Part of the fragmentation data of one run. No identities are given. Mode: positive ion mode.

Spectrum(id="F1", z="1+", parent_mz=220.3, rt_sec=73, msms=[(60.1, 8), (110.2, 14), (128.2, 12), (146.2, 9), (174.3, 10), (188.3, 17), (202.3, 10), (220.3, 13), (220.4, 100), (220.4, 9)])

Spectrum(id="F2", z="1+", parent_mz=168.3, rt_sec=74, msms=[(69.1, 9), (95.2, 2), (110.2, 33), (126.2, 3), (136.2, 2), (150.2, 7), (154.2, 10), (168.2, 7), (168.3, 4), (168.3, 100)])

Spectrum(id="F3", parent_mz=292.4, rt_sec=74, msms=[(87.1, 3), (173.5, 3), (192.3, 15), (249.4, 3), (251.3, 4), (274.4, 3), (275.4, 3), (292.4, 14), (292.4, 100), (292.5, 26)])

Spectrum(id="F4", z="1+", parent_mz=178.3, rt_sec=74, msms=[(85.1, 6), (132.1, 14), (150.1, 10), (160.2, 4), (160.3, 6), (163.3, 7), (173.5, 4), (178.3, 19), (178.3, 100), (178.3, 5)])

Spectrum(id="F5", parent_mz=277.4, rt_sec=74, msms=[(98.2, 17), (116.2, 15), (164.0, 12), (192.1, 14), (241.4, 18), (254.1, 14), (259.4, 15), (259.4, 21), (277.4, 100), (277.4, 77)])

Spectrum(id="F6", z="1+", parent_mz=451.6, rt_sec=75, msms=[(84.1, 17), (126.2, 76), (138.2, 82), (144.2, 36), (168.2, 28), (186.3, 23), (204.3, 67), (230.3, 32), (248.4, 100), (451.6, 21)])

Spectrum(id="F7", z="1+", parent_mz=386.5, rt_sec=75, msms=[(85.1, 42), (87.1, 29), (97.1, 23), (99.1, 32), (111.2, 33), (127.2, 38), (155.2, 100), (169.2, 40), (173.2, 36), (173.5, 33)])

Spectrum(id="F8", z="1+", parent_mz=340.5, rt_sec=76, msms=[(70.1, 12), (85.1, 12), (155.2, 11), (173.5, 13), (323.4, 21), (323.5, 8), (340.4, 24), (340.5, 28), (340.5, 100), (340.5, 57)])

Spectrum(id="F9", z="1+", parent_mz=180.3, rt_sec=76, msms=[(88.1, 18), (114.1, 6), (120.2, 21), (122.2, 11), (134.2, 20), (152.2, 8), (162.3, 45), (180.2, 21), (180.3, 100), (180.3, 22)])

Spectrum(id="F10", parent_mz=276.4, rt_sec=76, msms=[(114.1, 12), (138.2, 9), (159.3, 7), (174.0, 7), (192.1, 9), (254.1, 8), (276.4, 47), (276.4, 15), (276.4, 100), (276.5, 7)])

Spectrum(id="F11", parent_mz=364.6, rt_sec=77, msms=[(111.2, 16), (146.2, 17), (170.2, 15), (173.5, 37), (188.3, 18), (190.3, 17), (347.5, 21), (364.5, 33), (364.5, 100), (364.6, 26)])

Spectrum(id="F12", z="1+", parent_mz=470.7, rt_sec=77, msms=[(69.1, 6), (114.2, 6), (129.2, 12), (138.2, 6), (146.2, 6), (146.3, 100), (147.3, 8), (173.5, 5), (173.5, 14), (470.7, 12)])

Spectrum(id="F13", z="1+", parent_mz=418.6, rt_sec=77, msms=[(71.2, 6), (85.2, 4), (111.2, 4), (129.2, 5), (149.2, 10), (173.5, 4), (183.3, 3), (201.3, 9), (401.6, 6), (418.6, 100)])

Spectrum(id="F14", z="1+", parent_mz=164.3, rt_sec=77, msms=[(55.1, 15), (67.1, 13), (81.2, 13), (91.1, 15), (105.2, 13), (119.2, 20), (120.2, 100), (123.2, 13), (137.2, 29), (147.2, 22)])

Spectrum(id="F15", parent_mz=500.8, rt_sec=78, msms=[(114.2, 9), (129.2, 12), (146.3, 100), (147.3, 13), (160.3, 4), (173.5, 13), (173.5, 18), (298.4, 5), (429.6, 8), (465.6, 4)])

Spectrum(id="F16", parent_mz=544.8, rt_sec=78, msms=[(114.2, 5), (129.2, 12), (146.3, 100), (147.3, 10), (173.5, 7), (173.5, 13), (174.3, 3), (204.3, 5), (355.6, 7), (383.7, 5)])

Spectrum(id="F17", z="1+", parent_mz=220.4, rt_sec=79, msms=[(80.1, 13), (112.2, 8), (120.2, 39), (128.2, 5), (174.3, 10), (202.3, 7), (220.3, 9), (220.4, 100), (220.4, 39), (220.4, 7)])

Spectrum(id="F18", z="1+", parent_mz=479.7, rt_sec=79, msms=[(126.2, 32), (138.2, 100), (139.2, 47), (146.3, 61), (168.2, 31), (169.2, 24), (186.3, 44), (187.3, 26), (204.3, 78), (205.3, 53)])

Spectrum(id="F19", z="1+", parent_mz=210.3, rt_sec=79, msms=[(57.1, 4), (126.2, 8), (146.2, 6), (150.3, 5), (192.3, 7), (195.3, 34), (210.3, 100), (210.3, 13), (210.4, 52), (210.4, 5)])

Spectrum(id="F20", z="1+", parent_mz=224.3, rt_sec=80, msms=[(57.0, 9), (93.2, 9), (98.1, 8), (114.1, 100), (132.1, 16), (142.1, 55), (160.1, 24), (165.2, 7), (224.4, 24), (224.4, 14)])

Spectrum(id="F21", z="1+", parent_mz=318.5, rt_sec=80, msms=[(58.1, 100), (84.1, 12), (144.2, 8), (175.3, 45), (229.3, 37), (273.1, 14), (318.4, 16), (318.5, 8), (318.5, 61), (318.5, 8)])

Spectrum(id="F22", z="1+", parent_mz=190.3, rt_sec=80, msms=[(55.1, 9), (56.1, 30), (70.1, 7), (98.2, 100), (130.2, 78), (149.1, 11), (149.2, 38), (158.2, 31), (190.3, 19), (190.3, 38)])

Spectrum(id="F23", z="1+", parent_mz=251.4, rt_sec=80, msms=[(59.1, 15), (161.3, 26), (189.3, 17), (233.3, 6), (233.3, 19), (233.4, 5), (251.3, 6), (251.4, 100), (251.4, 40), (251.4, 9)])

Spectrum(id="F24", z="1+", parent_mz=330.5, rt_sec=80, msms=[(70.1, 100), (99.1, 13), (124.2, 9), (173.5, 9), (187.3, 97), (205.1, 8), (285.2, 24), (330.5, 31), (330.5, 10), (330.6, 11)])

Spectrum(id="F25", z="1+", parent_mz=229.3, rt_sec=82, msms=[(82.1, 48), (110.2, 100), (127.2, 48), (128.2, 26), (151.2, 44), (152.2, 31), (169.3, 88), (211.3, 36), (229.3, 32), (229.4, 27)])

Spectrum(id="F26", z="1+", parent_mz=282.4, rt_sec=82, msms=[(136.2, 4), (173.5, 7), (209.1, 5), (237.1, 4), (246.4, 4), (264.4, 5), (282.4, 19), (282.4, 100), (282.5, 12), (282.5, 8)])

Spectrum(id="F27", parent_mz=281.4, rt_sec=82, msms=[(123.2, 10), (173.5, 3), (221.3, 3), (245.4, 34), (263.4, 5), (263.4, 22), (264.4, 4), (281.4, 22), (281.4, 100), (281.5, 9)])

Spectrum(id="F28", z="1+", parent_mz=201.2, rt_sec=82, msms=[(81.2, 8), (95.2, 8), (114.1, 13), (116.1, 16), (123.2, 11), (132.1, 100), (150.1, 58), (160.1, 22), (173.2, 12), (178.2, 26)])

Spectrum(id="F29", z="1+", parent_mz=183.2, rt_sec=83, msms=[(57.0, 17), (73.0, 11), (91.0, 8), (98.1, 5), (114.1, 100), (119.1, 5), (123.2, 5), (132.1, 19), (142.1, 18), (160.1, 7)])

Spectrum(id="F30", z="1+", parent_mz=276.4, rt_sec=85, msms=[(84.1, 5), (96.1, 7), (98.2, 8), (126.2, 19), (138.2, 100), (144.2, 28), (168.2, 15), (186.3, 14), (276.4, 14), (276.4, 29)])

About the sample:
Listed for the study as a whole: Synechococcus, environmental samples
MS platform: Orbitrap ID-X
Run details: method: Orbitrap ID-X, positive mode, MS2; extract: PPL solid-phase extraction
Project: DOM Interlab-LCMS 2021 - lab13
MassIVE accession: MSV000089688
